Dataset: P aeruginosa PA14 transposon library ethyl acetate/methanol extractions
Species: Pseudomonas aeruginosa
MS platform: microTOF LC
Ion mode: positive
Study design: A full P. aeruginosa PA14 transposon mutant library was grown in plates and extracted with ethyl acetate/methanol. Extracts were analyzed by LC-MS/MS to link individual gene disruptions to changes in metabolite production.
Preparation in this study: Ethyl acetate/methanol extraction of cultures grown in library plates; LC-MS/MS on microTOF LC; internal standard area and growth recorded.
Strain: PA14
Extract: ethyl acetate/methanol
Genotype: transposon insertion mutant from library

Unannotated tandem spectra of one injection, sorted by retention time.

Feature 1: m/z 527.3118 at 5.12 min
strong (>30%): 211.129 357.187 381.261 527.316
medium (5-30%): 169.049 183.094 187.057 212.136 245.036 358.192 382.259 383.263
weak (<5%): 177.002 186.221 269.098 300.233 400.729 475.402

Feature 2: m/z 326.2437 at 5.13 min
strong (>30%): 172.074 324.231 326.248
medium (5-30%): 159.070 160.072 173.080 184.073 185.080 198.091
weak (<5%): 183.067 186.091 197.084 199.097 200.108 210.092 211.100 212.110 224.103

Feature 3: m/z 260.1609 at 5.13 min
strong (>30%): 147.062 175.061 176.065
medium (5-30%): 146.062 174.057 186.050 188.085 190.086 202.090 242.150 257.299 258.153

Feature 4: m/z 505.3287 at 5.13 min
strong (>30%): 153.126 171.137
medium (5-30%): 135.117 154.132 172.140
weak (<5%): 81.070 95.084 107.080 111.111 136.121

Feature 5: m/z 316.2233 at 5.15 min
strong (>30%): 316.226
medium (5-30%): 159.068 160.072 162.052 172.076 175.064 186.088 188.068 314.211
weak (<5%): 146.057 147.072 158.059 174.053 176.069 184.070 200.076 242.155 298.216

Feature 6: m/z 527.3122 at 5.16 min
strong (>30%): 211.130 357.187 381.261 527.318
medium (5-30%): 169.047 187.055 358.201 382.262
weak (<5%): 124.986 153.091 166.999 173.142 212.135 227.096 247.035 305.127 337.203 358.324

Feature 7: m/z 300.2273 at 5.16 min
strong (>30%): 298.215 300.230
medium (5-30%): 159.066 172.075 184.074 186.085
weak (<5%): 117.056 146.060 158.060 160.078 168.080 173.080 174.090 175.059 179.046 185.081 200.111 228.144

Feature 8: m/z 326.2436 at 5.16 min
strong (>30%): 159.067 172.075 184.077 198.090 324.229
medium (5-30%): 160.073 171.068 173.085 174.089 175.059 183.066 185.079 186.089 196.074 199.099 224.103 225.111 228.135

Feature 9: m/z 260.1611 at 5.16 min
strong (>30%): 175.061
medium (5-30%): 119.079 120.076 146.060 147.065 159.067 175.127 176.098 186.052 188.072 200.084 202.063 258.156
weak (<5%): 244.128

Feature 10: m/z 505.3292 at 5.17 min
strong (>30%): 153.126 171.138
medium (5-30%): 97.063 107.086 135.117 136.118 154.132
weak (<5%): 111.117 172.145

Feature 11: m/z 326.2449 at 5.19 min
strong (>30%): 172.074 324.230 326.246
medium (5-30%): 159.069 160.071 173.082 183.067 184.074 185.080 198.090
weak (<5%): 81.070 146.055 186.089 190.028 199.096 211.094 212.101 256.162

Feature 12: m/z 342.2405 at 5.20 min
strong (>30%): 342.245
medium (5-30%): 159.066 160.070 162.057 172.077 183.070 184.076 186.084 196.073 198.091 199.089 200.101 244.130 246.124 252.143 324.228 340.221
weak (<5%): 212.106

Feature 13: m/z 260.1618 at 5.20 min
strong (>30%): 175.060 260.165
medium (5-30%): 133.054 146.067 147.066 176.059 186.047 188.069 190.094 193.068 200.074
weak (<5%): 159.063 258.160

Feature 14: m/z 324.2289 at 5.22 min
strong (>30%): 159.066 172.074 184.073 198.090 324.232
medium (5-30%): 160.072 168.081 173.081 183.066 185.081 186.089 199.098
weak (<5%): 169.081 171.067 196.072 212.105 224.105 225.110

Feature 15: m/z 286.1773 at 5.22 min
strong (>30%): 175.061 186.052 286.179
medium (5-30%): 146.057 174.052 187.051 188.066 189.076 201.073
weak (<5%): 128.047 147.067 200.068 202.090 203.088 214.088 244.885 248.138 254.158

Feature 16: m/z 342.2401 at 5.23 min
strong (>30%): 172.076 342.240
medium (5-30%): 158.061 159.066 160.075 173.074 174.054 184.072 186.085 188.065 197.077 198.091 199.101 202.081 273.876 323.221 325.233 340.228

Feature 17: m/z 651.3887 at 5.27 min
strong (>30%): 153.127 171.136
medium (5-30%): 97.061 135.110 154.130 163.060 184.114 189.068 214.070 231.149 232.099 239.095 299.192 324.236 326.249 327.253 328.238 649.444

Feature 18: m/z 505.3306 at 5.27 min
strong (>30%): 135.116 153.126 171.137
medium (5-30%): 95.085 107.086 111.111 136.121 154.130
weak (<5%): 83.084 97.063 109.102

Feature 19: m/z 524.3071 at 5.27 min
strong (>30%): 153.127 171.135 211.127 357.183 381.257
medium (5-30%): 71.049 85.029 93.073 135.118 169.046 203.024 205.092 245.105 263.115 301.128 324.140 380.697 415.226

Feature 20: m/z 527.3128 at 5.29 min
strong (>30%): 211.129 357.190 381.261 527.319
medium (5-30%): 169.049 187.057 358.187 382.261
weak (<5%): 186.022 203.089 212.130 229.138 245.102 257.105 263.119 331.139 359.194 415.223

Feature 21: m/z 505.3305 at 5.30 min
strong (>30%): 135.116 153.127 171.137
medium (5-30%): 97.063 107.085 109.099 111.115 154.129 172.142 189.146

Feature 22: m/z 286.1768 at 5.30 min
strong (>30%): 175.063 186.054 286.181
medium (5-30%): 127.839 146.059 159.059 174.053 176.063 187.063 188.068 200.070 202.087 237.118
weak (<5%): 145.029 147.063 198.087 199.057 203.089

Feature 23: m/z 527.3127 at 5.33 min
strong (>30%): 357.188 381.258 527.317
medium (5-30%): 137.163 169.046 187.058 211.129 252.161 329.139 358.185 382.258
weak (<5%): 179.146 303.112 330.147 359.186 381.133 482.391 511.995

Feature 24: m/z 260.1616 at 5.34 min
strong (>30%): 175.062 260.164
medium (5-30%): 119.072 130.061 137.089 147.089 148.070 173.075 176.066 186.057 187.092 188.068 189.072 190.086 198.105 258.154
weak (<5%): 133.051 146.060

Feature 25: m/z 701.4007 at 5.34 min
strong (>30%): 315.103 409.290 555.356 701.411
medium (5-30%): 169.043 185.023 211.135 239.095 316.102 333.119 373.160 384.025 410.285 411.300 503.254 531.273 556.357 557.368

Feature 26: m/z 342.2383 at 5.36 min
strong (>30%): 158.063 159.067 172.075 175.057 176.071 199.102
medium (5-30%): 93.059 144.041 146.021 161.080 162.058 171.085 173.083 174.051 185.084 188.079 324.233 339.278

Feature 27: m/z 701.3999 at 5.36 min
strong (>30%): 211.129 315.107 409.289 503.243 555.344 701.410
medium (5-30%): 153.044 166.999 212.132 285.109 297.127 316.111 333.129 357.187 410.290 531.276 556.336 604.825

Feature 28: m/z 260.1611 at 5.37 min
strong (>30%): 175.063 260.164
medium (5-30%): 133.051 146.053 147.066 176.063 245.076
weak (<5%): 162.060 174.053 178.867 186.091 189.068 200.102 204.089 258.149

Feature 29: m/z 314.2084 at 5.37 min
strong (>30%): 314.212
medium (5-30%): 117.056 133.051 146.060 160.070 161.048 172.078 174.049 175.062 184.086 186.059 188.068 199.066 202.078 206.116 216.099 224.100 312.220

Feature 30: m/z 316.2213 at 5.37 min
strong (>30%): 175.062 314.212
medium (5-30%): 86.094 143.063 146.062 147.059 163.052 171.068 172.076 174.049 176.069 186.050 188.073 197.066 202.085
weak (<5%): 119.072 256.135 296.329

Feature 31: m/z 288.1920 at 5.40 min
strong (>30%): 175.061 186.052 286.180 288.194
medium (5-30%): 146.059 147.065 176.068 187.059 188.070 189.079 202.085
weak (<5%): 130.063 159.056 161.047 185.110 198.078 200.075 240.131

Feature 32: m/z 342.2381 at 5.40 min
strong (>30%): 159.068 342.241
medium (5-30%): 102.092 172.080 176.071 186.096 189.068 190.024 200.105 201.077 228.135 238.120 240.131 244.134 256.175 295.228 324.235 325.334

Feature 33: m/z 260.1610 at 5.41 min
strong (>30%): 175.064 260.164
medium (5-30%): 107.052 131.059 144.087 147.063 159.064 160.070 174.023 176.064 177.064 186.047 188.070 189.077

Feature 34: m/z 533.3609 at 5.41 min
strong (>30%): 135.113 153.126 171.136
medium (5-30%): 81.070 93.071 95.085 97.061 109.100 111.079 125.126 161.132 163.144 172.145 179.148 181.155 182.155 199.173 216.221

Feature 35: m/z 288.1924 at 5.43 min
strong (>30%): 175.063 186.052 188.071 286.177
medium (5-30%): 130.064 132.082 147.069 149.072 159.064 161.047 174.055 176.068 185.080 187.057 189.071 200.068 201.077 202.081

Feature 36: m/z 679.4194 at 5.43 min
strong (>30%): 153.127 163.149 171.136 181.156 199.168
medium (5-30%): 129.053 135.115 153.055 154.128 164.155 171.065 182.159 189.147 200.170 201.072 239.099 257.100 293.132

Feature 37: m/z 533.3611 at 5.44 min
strong (>30%): 137.132 153.125
medium (5-30%): 69.068 81.070 82.083 93.065 95.083 97.061 119.086 135.113 161.125 162.137 163.146 173.139 179.141 181.156 199.168 274.859

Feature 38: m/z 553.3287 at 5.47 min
strong (>30%): 211.130 357.187 407.274 553.333
medium (5-30%): 169.041 171.134 187.053 219.023 229.146 245.045 263.046 266.198 324.220 358.195 381.069 408.291 409.275 551.359

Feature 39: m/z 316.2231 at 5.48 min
strong (>30%): 175.059 314.207 316.225
medium (5-30%): 146.058 147.071 186.052 188.067 189.068 202.084 214.078 215.004 231.119 253.712
weak (<5%): 159.063 160.078 174.055 263.056 269.202

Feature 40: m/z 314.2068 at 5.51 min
strong (>30%): 175.062 314.211
medium (5-30%): 146.063 174.057 176.064 186.052 187.145 188.068 189.074 200.075 202.081 203.116 214.089 226.089 230.113 240.111 247.145 312.225

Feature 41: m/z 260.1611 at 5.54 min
strong (>30%): 148.070 175.062
medium (5-30%): 144.087 147.068 176.070 188.066 189.051 214.090 258.145

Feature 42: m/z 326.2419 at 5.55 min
strong (>30%): 159.065 172.076 326.246
medium (5-30%): 96.992 98.980 119.086 123.119 157.013 160.071 168.073 173.092 184.077 185.086 198.106 238.062 271.121 281.120 324.225

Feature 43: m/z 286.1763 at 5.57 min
strong (>30%): 175.061 186.055 286.176
medium (5-30%): 91.053 146.058 158.061 176.067 188.066 189.079 200.070 202.085 240.171
weak (<5%): 120.076 147.070 160.070 201.068 228.106 244.129

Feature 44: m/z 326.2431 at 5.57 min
strong (>30%): 85.026 154.063 159.067 169.048 172.080 184.077 185.078 246.105 307.143
medium (5-30%): 121.098 168.080 195.111 198.114 203.092 221.089 247.106 253.111 289.151

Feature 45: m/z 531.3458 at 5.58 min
strong (>30%): 135.116 137.132 153.125 161.131 171.138 179.142
medium (5-30%): 93.074 95.083 97.064 107.085 111.113 123.078 151.147 154.127 162.137 163.142 180.147 181.158

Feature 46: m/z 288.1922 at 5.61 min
strong (>30%): 286.179 288.194
medium (5-30%): 146.059 175.061 186.054 188.070
weak (<5%): 83.079 147.069 158.060 159.068 174.054 176.071 182.060 184.079 185.080 187.058 214.079 241.139

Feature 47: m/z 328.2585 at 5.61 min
strong (>30%): 326.245 328.262
medium (5-30%): 159.066 172.076 184.075 185.083
weak (<5%): 173.077 186.089 186.212 201.004 217.065 229.077 237.108 245.095 253.113 255.121 256.185 270.179

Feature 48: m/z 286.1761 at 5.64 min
strong (>30%): 175.062 186.053 188.067 286.179
medium (5-30%): 104.046 130.060 146.059 147.065 159.063 174.057 176.064 187.059 189.070 200.068 201.073 202.082 258.168 284.323

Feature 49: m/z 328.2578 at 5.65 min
strong (>30%): 159.064 326.246
medium (5-30%): 171.026 172.073 173.077 175.059 184.074 185.079 257.165
weak (<5%): 146.059 169.081 198.083 209.082 212.079 245.085 263.114 281.129

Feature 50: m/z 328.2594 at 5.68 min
strong (>30%): 326.247 328.262
medium (5-30%): 159.063 172.074 173.078 184.071 185.079
weak (<5%): 98.973 144.002 168.079 198.084 200.101 212.107 226.117 231.080 242.150 256.165 312.201

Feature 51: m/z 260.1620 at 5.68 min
strong (>30%): 175.057 260.164
medium (5-30%): 147.066 159.071 172.069 177.072 186.059 188.070 189.076 200.110 204.107 258.153

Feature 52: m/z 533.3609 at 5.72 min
strong (>30%): 135.116 153.127 163.145 171.137 181.157 199.167
medium (5-30%): 83.085 93.071 107.081 139.110 154.132 164.147 172.138 182.159 200.166 367.161 391.366 531.390

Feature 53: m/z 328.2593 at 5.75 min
strong (>30%): 328.260
medium (5-30%): 100.016 159.068 165.060 172.077 173.082 184.070 185.086 187.100 215.134 221.027 326.243 326.378
weak (<5%): 116.980 160.078 258.147 273.138

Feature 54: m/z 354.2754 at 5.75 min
strong (>30%): 354.275
medium (5-30%): 159.070 172.074 184.078 185.121 352.265
weak (<5%): 186.081 214.116 215.125 233.100 270.196 276.138 285.237 287.189

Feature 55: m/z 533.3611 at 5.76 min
strong (>30%): 153.125 163.145 181.157
medium (5-30%): 93.071 95.080 111.082 135.115 143.101 154.134 155.132 164.149 171.135 182.158 199.168
weak (<5%): 69.071 97.101 115.074 136.112

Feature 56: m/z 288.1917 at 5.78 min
strong (>30%): 175.061 186.053 286.179 288.194
medium (5-30%): 146.056 147.068 176.064 188.070
weak (<5%): 158.060 159.072 174.049 177.074 190.059 198.086 200.068 202.072 214.089 268.167

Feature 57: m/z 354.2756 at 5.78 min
strong (>30%): 354.277
medium (5-30%): 172.075 184.070 186.086 352.260
weak (<5%): 155.117 159.068 199.102 205.192 227.134 242.150 243.153 252.140 299.217

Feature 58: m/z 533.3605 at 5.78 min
strong (>30%): 153.125 163.146 171.137 181.158 199.168
medium (5-30%): 93.071 95.082 97.067 107.085 109.099 111.081 135.114 136.120 139.113 154.129 164.150 172.141 531.383

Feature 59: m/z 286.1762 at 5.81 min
strong (>30%): 175.061 186.051 286.179
medium (5-30%): 118.072 130.060 132.038 146.059 147.064 148.077 156.079 160.070 173.074 174.051 187.054 188.065 189.071 201.076
weak (<5%): 158.052

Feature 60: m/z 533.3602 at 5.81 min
strong (>30%): 135.116 153.125 163.147 171.137 181.157 199.166
medium (5-30%): 83.082 97.073 107.085 109.099 125.095 139.112 154.132 164.146 182.158 200.171 217.177
weak (<5%): 71.047

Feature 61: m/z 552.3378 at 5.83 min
strong (>30%): 357.186 385.219 409.290
medium (5-30%): 83.085 135.110 139.110 153.129 155.132 163.157 164.152 169.046 187.063 199.173 211.127 212.134 239.163 297.136 490.148

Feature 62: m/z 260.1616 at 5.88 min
strong (>30%): 175.060 260.160
medium (5-30%): 119.072 147.072 156.047 162.076 176.068 186.052 188.070 189.068 215.116 236.206 258.148

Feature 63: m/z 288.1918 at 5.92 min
strong (>30%): 175.062 186.053 286.177 288.196
medium (5-30%): 146.061 147.068 176.064 188.070 189.074
weak (<5%): 116.052 159.065 162.058 174.066 184.080 187.055 200.066 220.124 270.180

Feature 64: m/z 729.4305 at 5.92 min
strong (>30%): 315.106 437.318 729.437
medium (5-30%): 169.048 200.174 211.125 239.165 316.094 333.118 353.264 363.168 376.815 388.725 395.288 531.283 533.242 561.350 583.383

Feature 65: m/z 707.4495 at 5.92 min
strong (>30%): 163.150 181.158 199.169
medium (5-30%): 97.097 109.102 121.100 129.084 147.065 153.052 153.124 182.162 200.170 201.073 209.193 227.185 239.088 275.118 293.132

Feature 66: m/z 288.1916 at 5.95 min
strong (>30%): 175.061 286.181 288.195
medium (5-30%): 146.056 147.065 174.053 176.065 186.052 187.059 188.072 202.084
weak (<5%): 101.026 115.058 148.065 159.064 172.129 196.101 197.102

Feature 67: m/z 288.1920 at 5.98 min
strong (>30%): 175.062 186.055 286.179
medium (5-30%): 94.058 105.070 146.058 147.067 149.072 154.063 159.064 160.079 162.044 176.066 177.064 188.070 200.111 202.084 204.062

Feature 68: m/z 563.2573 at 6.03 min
strong (>30%): 563.265
medium (5-30%): 111.087 119.079 166.160 179.145 207.170 226.972 235.130 290.017 309.236 319.213 329.291 386.190 432.206 445.237 490.229 504.258 505.253

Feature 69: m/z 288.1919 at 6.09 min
strong (>30%): 175.061 186.056 286.180 288.196
medium (5-30%): 146.062 187.055 188.071 189.082 200.068
weak (<5%): 147.076 174.077 176.064 198.096 202.090 203.079 214.080 218.034 233.139

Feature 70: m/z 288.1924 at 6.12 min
strong (>30%): 175.062 186.052 286.177 288.194
medium (5-30%): 147.065 172.061 174.048 176.069 188.069
weak (<5%): 128.062 140.052 146.058 162.044 187.059 200.063 202.083 212.107 214.079

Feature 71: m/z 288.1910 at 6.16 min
strong (>30%): 286.179 288.194
medium (5-30%): 146.059 159.067 172.069 175.062 186.054 187.056 188.070 189.072 200.064
weak (<5%): 88.037 148.046 164.070 176.063 184.079 201.072 202.085

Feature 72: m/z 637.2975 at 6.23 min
strong (>30%): 337.021 393.083 525.177 581.241
medium (5-30%): 147.113 163.012 175.023 227.048 239.048 338.021 394.088 413.059 469.123 582.244 583.243 637.303
weak (<5%): 146.098 283.110

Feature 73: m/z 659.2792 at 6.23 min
strong (>30%): 659.284
medium (5-30%): 84.052 261.106 337.015 339.031 350.201 393.084 415.057 639.304

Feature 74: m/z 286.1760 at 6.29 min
strong (>30%): 175.061 186.055 188.068 286.180
medium (5-30%): 130.061 132.078 142.081 146.058 147.071 160.070 174.051 187.056 189.068 198.087 200.068 202.090 240.170
weak (<5%): 183.060
